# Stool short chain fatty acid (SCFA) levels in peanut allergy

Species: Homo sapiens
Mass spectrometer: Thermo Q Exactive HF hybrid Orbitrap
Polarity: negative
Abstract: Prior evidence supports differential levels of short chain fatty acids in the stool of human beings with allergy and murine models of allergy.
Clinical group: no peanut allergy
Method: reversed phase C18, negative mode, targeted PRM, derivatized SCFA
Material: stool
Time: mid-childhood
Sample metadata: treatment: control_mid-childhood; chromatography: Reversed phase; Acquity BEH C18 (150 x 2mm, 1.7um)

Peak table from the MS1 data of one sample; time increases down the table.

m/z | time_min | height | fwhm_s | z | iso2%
157.0110 | 4.03 | 2.3e4 | 22 | - | -
163.0697 | 4.03 | 1.7e4 | 7 | - | -
324.9082 | 4.03 | 1.1e4 | 4 | - | -
250.1448 | 4.04 | 3.9e4 | 14 | - | -
161.0554 | 4.04 | 9.6e3 | 4 | - | -
205.9372 | 4.05 | 3.5e4 | 5 | - | -
189.8700 | 4.05 | 8.9e3 | 2 | - | -
156.0657 | 4.06 | 1.7e4 | 11 | - | -
271.8545 | 4.06 | 1.6e4 | 5 | - | -
168.9053 | 4.06 | 1.9e4 | 2 | - | -
170.9846 | 4.06 | 1.7e4 | 8 | - | -
168.0293 | 4.07 | 2.0e4 | 16 | - | -
251.9952 | 4.07 | 1.6e4 | 11 | - | -
299.8243 | 4.07 | 1.3e4 | 2 | - | -
227.9665 | 4.07 | 1.2e4 | 4 | - | -
158.8922 | 4.07 | 1.1e4 | 3 | - | -
216.9185 | 4.07 | 1.1e4 | 2 | - | -
188.8525 | 4.07 | 1.1e4 | 4 | - | -
269.8564 | 4.07 | 1.5e4 | 5 | - | -
189.9233 | 4.07 | 1.2e4 | 4 | - | -
228.9633 | 4.08 | 1.3e4 | 2 | - | -
314.0161 | 4.08 | 1.9e4 | 9 | - | -
173.9552 | 4.08 | 1.2e4 | 1 | - | -
312.8547 | 4.09 | 1.3e4 | 2 | - | -
273.9184 | 4.09 | 1.2e4 | 2 | - | -
244.0127 | 4.09 | 3.0e4 | 14 | - | -
300.9022 | 4.09 | 1.5e4 | 8 | - | -
229.9393 | 4.09 | 1.2e4 | 4 | - | -
194.9267 | 4.09 | 1.1e4 | 3 | - | -
163.9405 | 4.10 | 1.9e4 | 19 | - | -
215.0669 | 4.10 | 1.5e4 | 2 | - | -
188.0935 | 4.10 | 1.1e4 | 2 | - | -
261.8923 | 4.11 | 1.6e4 | 11 | - | -
342.8249 | 4.11 | 1.6e4 | 4 | - | -
164.8946 | 4.11 | 1.2e4 | 6 | - | -
232.9442 | 4.11 | 1.6e4 | 17 | - | -
335.8620 | 4.11 | 1.4e4 | 2 | - | -
280.8249 | 4.11 | 1.2e4 | 2 | - | -
262.9118 | 4.11 | 4.3e4 | 19 | - | -
322.8867 | 4.11 | 2.3e4 | 16 | - | -
196.9213 | 4.11 | 2.2e4 | 17 | - | -
340.8545 | 4.11 | 2.0e4 | 6 | - | -
251.8635 | 4.11 | 1.3e4 | 2 | - | -
250.8874 | 4.12 | 2.9e4 | 9 | - | -
190.9746 | 4.12 | 2.4e4 | 7 | - | -
274.9372 | 4.12 | 1.6e4 | 14 | - | -
159.9810 | 4.12 | 1.5e4 | 12 | - | -
358.8415 | 4.12 | 1.5e4 | 8 | - | -
168.9053 | 4.12 | 1.3e4 | 6 | - | -
334.8807 | 4.12 | 1.2e4 | 2 | - | -
207.0516 | 4.12 | 2.5e4 | 5 | - | -
184.8946 | 4.12 | 1.6e4 | 5 | - | -
218.9630 | 4.12 | 1.6e4 | 5 | - | -
236.7586 | 4.12 | 1.3e4 | 5 | - | -
328.9040 | 4.13 | 2.7e4 | 19 | - | -
273.9184 | 4.13 | 1.4e4 | 3 | - | -
230.9555 | 4.13 | 1.3e4 | 10 | - | -
182.8993 | 4.13 | 4.1e4 | 15 | - | -
198.8848 | 4.13 | 2.4e4 | 21 | - | -
310.8643 | 4.13 | 1.8e4 | 5 | - | -
172.9571 | 4.13 | 1.2e4 | 2 | - | -
161.8490 | 4.13 | 1.1e4 | 4 | - | -
240.9552 | 4.13 | 1.0e4 | 5 | - | -
406.8467 | 4.14 | 1.7e4 | 7 | - | -
181.0360 | 4.14 | 1.2e4 | 3 | - | -
265.8955 | 4.14 | 1.9e4 | 14 | - | -
360.0510 | 4.14 | 1.6e4 | 5 | - | -
273.8773 | 4.15 | 1.6e4 | 11 | - | -
171.1018 | 4.15 | 1.1e4 | 3 | - | -
179.8412 | 4.15 | 2.7e4 | 14 | - | -
339.1674 | 4.15 | 2.1e4 | 6 | - | -
163.0266 | 4.15 | 1.3e4 | 2 | - | -
211.8304 | 4.16 | 1.9e4 | 12 | - | -
156.9149 | 4.16 | 1.8e4 | 15 | - | -
219.8622 | 4.16 | 1.5e4 | 9 | - | -
162.0413 | 4.16 | 1.2e4 | 5 | - | -
257.9581 | 4.16 | 1.4e4 | 2 | - | -
174.8864 | 4.17 | 3.3e4 | 16 | - | -
189.8701 | 4.17 | 2.0e4 | 12 | - | -
257.8566 | 4.17 | 1.4e4 | 8 | - | -
311.8520 | 4.17 | 1.4e4 | 4 | - | -
324.8587 | 4.17 | 1.3e4 | 4 | - | -
330.8992 | 4.17 | 1.2e4 | 6 | - | -
257.8636 | 4.17 | 2.8e4 | 16 | - | -
257.9136 | 4.17 | 2.0e4 | 18 | - | -
216.8532 | 4.17 | 2.0e4 | 12 | - | -
291.8837 | 4.17 | 1.5e4 | 11 | - | -
342.8248 | 4.17 | 1.4e4 | 1 | - | -
246.0631 | 4.17 | 1.3e4 | 2 | - | -
171.0016 | 4.18 | 1.5e4 | 1 | - | -
159.8592 | 4.18 | 1.4e4 | 8 | - | -
171.0767 | 4.18 | 1.2e4 | 2 | - | -
335.8912 | 4.18 | 1.2e4 | 5 | - | -
177.8440 | 4.18 | 3.2e4 | 15 | - | -
348.8594 | 4.18 | 1.7e4 | 12 | - | -
206.8397 | 4.18 | 1.3e4 | 6 | - | -
201.0513 | 4.18 | 1.3e4 | 2 | - | -
187.8882 | 4.19 | 1.2e4 | 3 | - | -
294.9534 | 4.19 | 1.8e4 | 17 | - | -
161.0558 | 4.19 | 1.7e4 | 10 | - | -
